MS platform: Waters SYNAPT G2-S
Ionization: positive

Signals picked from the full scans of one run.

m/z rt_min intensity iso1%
229.9014 0.30 1.6e2 -
271.9104 0.43 2.0e2 -
464.7446 0.43 1.7e2 -
407.8227 0.51 2.1e2 -
234.8676 0.51 2.0e2 -
145.1053 0.51 1.9e2 -
311.9343 0.57 2.1e2 -
226.1601 0.57 1.8e2 -
408.7839 0.57 1.8e2 -
200.8558 0.57 1.2e2 -
215.8888 0.63 2.1e2 -
226.3940 0.70 1.4e2 -
226.9089 0.70 1.1e2 -
482.7520 0.76 1.5e2 -
350.8204 0.84 2.1e2 -
453.7863 0.84 1.7e2 -
195.9291 1.04 2.1e2 -
386.8357 1.04 2.0e2 -
170.9281 1.04 1.6e2 -
269.8746 1.09 2.0e2 -
128.9825 1.09 1.9e2 -
185.8932 1.09 1.6e2 -
305.8601 1.17 2.2e2 -
379.8236 1.17 1.7e2 -
284.8483 1.17 1.6e2 -
295.8701 1.23 2.3e2 -
140.9848 1.23 1.8e2 -
271.9159 1.23 1.7e2 -
325.8712 1.31 2.2e2 -
116.9314 1.31 2.0e2 -
259.8904 1.31 1.7e2 -
191.9162 1.31 1.6e2 -
280.8694 1.36 2.0e2 -
339.8264 1.36 1.9e2 -
276.8811 1.44 1.9e2 -
267.1331 1.44 1.8e2 -
441.2948 1.44 1.5e2 -
227.9037 1.50 2.2e2 -
303.8824 1.50 2.0e2 -
185.8866 1.50 1.9e2 -
215.9175 1.50 1.6e2 -
119.0892 1.56 2.2e2 -
166.0822 1.56 2.0e2 -
348.8850 1.56 2.0e2 -
151.9129 1.56 1.5e2 -
345.8515 1.56 1.4e2 -
140.9895 1.64 2.2e2 -
170.9767 1.64 1.9e2 -
257.8828 1.64 1.7e2 -
182.9615 1.69 2.3e2 -
212.9184 1.69 2.1e2 -
131.9302 1.69 1.2e2 -
335.8560 1.77 2.1e2 -
445.8019 1.77 1.9e2 -
132.9039 1.83 2.2e2 -
408.8520 1.83 2.0e2 -
135.0442 1.83 1.8e2 -
328.8765 1.91 1.9e2 -
267.1332 1.91 1.8e2 -
141.9343 1.96 1.7e2 -
159.9687 2.02 2.0e2 -
217.8922 2.10 2.2e2 -
177.1273 2.10 2.0e2 -
110.9764 2.29 1.9e2 -
221.1153 2.37 1.5e2 -
174.9362 2.43 2.1e2 -
101.9574 2.49 2.2e2 -
653.8371 2.57 2.2e2 -
161.0960 2.57 2.0e2 -
153.9122 2.57 1.5e2 -
260.8870 2.62 1.4e2 -
212.8806 2.62 1.3e2 -
375.8486 2.70 2.3e2 -
210.9298 2.70 1.7e2 -
189.9326 2.76 1.4e2 -
822.2600 2.84 2.0e2 -
110.9605 2.84 1.6e2 -
214.9223 2.84 1.5e2 -
182.9319 2.90 2.3e2 -
226.9516 2.90 2.2e2 -
239.9564 2.90 2.0e2 -
121.9573 2.90 1.3e2 -
256.9134 2.90 1.1e2 -
833.7538 2.95 2.3e2 -
178.1247 2.95 2.0e2 -
101.9575 3.17 1.9e2 -
210.9274 3.17 1.8e2 -
833.7424 3.23 2.2e2 -
295.1500 3.23 1.9e2 -
185.1168 3.23 1.9e2 -
154.9668 3.23 1.6e2 -
119.9571 3.30 2.2e2 -
217.8844 3.30 2.1e2 -
140.9603 3.30 1.9e2 -
125.9646 3.30 1.8e2 -
183.9329 3.30 1.2e2 -
127.9788 3.36 2.2e2 -
311.8332 3.36 2.2e2 -
156.9634 3.36 1.9e2 -
133.9753 3.36 1.6e2 -
399.7971 3.36 1.5e2 -
311.9315 3.42 2.0e2 -
246.8600 3.42 2.0e2 -
793.2715 3.50 1.4e2 -
165.9221 3.55 2.2e2 -
317.8547 3.55 2.0e2 -
161.0958 3.55 1.7e2 -
255.8777 3.63 2.3e2 -
231.9587 3.63 1.9e2 -
329.8432 3.63 1.9e2 -
402.8059 3.63 1.8e2 -
273.8905 3.69 2.2e2 -
255.1190 3.69 1.9e2 -
116.9622 3.69 1.8e2 -
105.9541 3.69 1.7e2 -
216.9408 3.69 1.6e2 -
335.8609 3.77 2.2e2 -
125.9709 3.77 1.9e2 -
121.9570 3.77 1.6e2 -
193.9370 3.77 1.5e2 -
104.9538 3.77 1.4e2 -
132.9542 3.83 2.2e2 -
159.9663 3.83 1.9e2 -
783.2857 3.83 1.7e2 -
122.9649 3.88 1.9e2 -
267.8760 3.88 1.6e2 -
212.8799 3.96 2.1e2 -
105.9628 4.02 2.2e2 -
124.0869 4.02 2.0e2 -
214.8960 4.02 1.7e2 -
330.8472 4.10 2.0e2 -
755.6081 4.10 1.9e2 138
295.8328 4.10 1.5e2 -
308.8695 4.16 2.2e2 -
156.9645 4.16 2.2e2 -
262.8619 4.16 2.0e2 -
221.1121 4.16 1.6e2 -
379.7874 4.16 1.5e2 -
229.8590 4.24 1.8e2 -
157.8912 4.24 1.8e2 -
295.8701 4.24 1.7e2 -
207.9832 4.24 1.6e2 -
201.0735 4.24 1.5e2 -
145.1058 4.24 1.0e2 -
151.9476 4.29 2.2e2 -
830.7382 4.29 2.1e2 -
822.7568 4.29 1.9e2 -
131.9728 4.29 1.9e2 -
311.9344 4.29 1.8e2 -
201.8645 4.29 1.7e2 -
116.9624 4.29 1.6e2 -
162.9376 4.35 2.1e2 -
303.8822 4.35 1.3e2 -
149.0232 4.43 2.0e2 -
238.9364 4.43 1.8e2 -
402.8070 4.49 1.9e2 -
771.7980 4.49 1.7e2 -
189.9367 4.56 2.3e2 -
194.9507 4.56 2.0e2 -
239.9549 4.56 1.9e2 -
370.8353 4.56 1.3e2 -
174.9378 4.62 2.2e2 -
145.9542 4.62 2.2e2 -
242.8819 4.62 2.0e2 -
797.7501 4.62 2.0e2 -
357.8459 4.62 1.8e2 -
178.9103 4.62 1.4e2 -
229.8795 4.62 1.3e2 -
149.9540 4.70 2.2e2 -
125.9718 4.70 1.8e2 -
128.9503 4.70 1.5e2 -
221.1148 4.76 1.6e2 -
501.5137 4.76 1.5e2 -
238.9327 4.89 2.0e2 -
201.9245 4.89 1.9e2 -
194.9268 4.89 1.8e2 -
105.9625 4.95 2.3e2 -
119.0900 4.95 2.1e2 -
207.9318 4.95 1.6e2 -
783.2845 5.03 2.1e2 -
112.9771 5.03 1.4e2 -
389.8104 5.09 2.1e2 -
228.8813 5.09 2.0e2 -
101.9581 5.22 2.2e2 -
159.9664 5.22 1.7e2 -
234.9453 5.28 2.3e2 -
248.9034 5.28 2.1e2 -
182.9617 5.28 1.9e2 -
297.8348 5.36 2.3e2 -
218.8673 5.36 2.1e2 -
122.9621 5.36 2.0e2 -
194.9449 5.36 1.5e2 -
140.9711 5.42 2.1e2 -
311.9329 5.42 1.6e2 -
169.9144 5.50 2.3e2 -
110.9755 5.50 1.9e2 -
445.8038 5.63 1.7e2 -
273.8908 5.69 2.1e2 -
104.0086 13.78 2.2e2 -
308.3269 14.06 2.1e2 -
410.7625 14.12 1.8e2 -
337.8616 14.19 2.1e2 -
110.9772 14.19 1.8e2 -
251.8702 14.25 1.8e2 -
400.8107 14.39 1.9e2 -
375.8101 14.45 2.2e2 -
228.8828 14.45 2.1e2 -
324.8316 14.45 1.4e2 -
230.8692 14.52 2.1e2 -
143.9811 14.52 1.5e2 -
369.8238 14.72 1.5e2 -
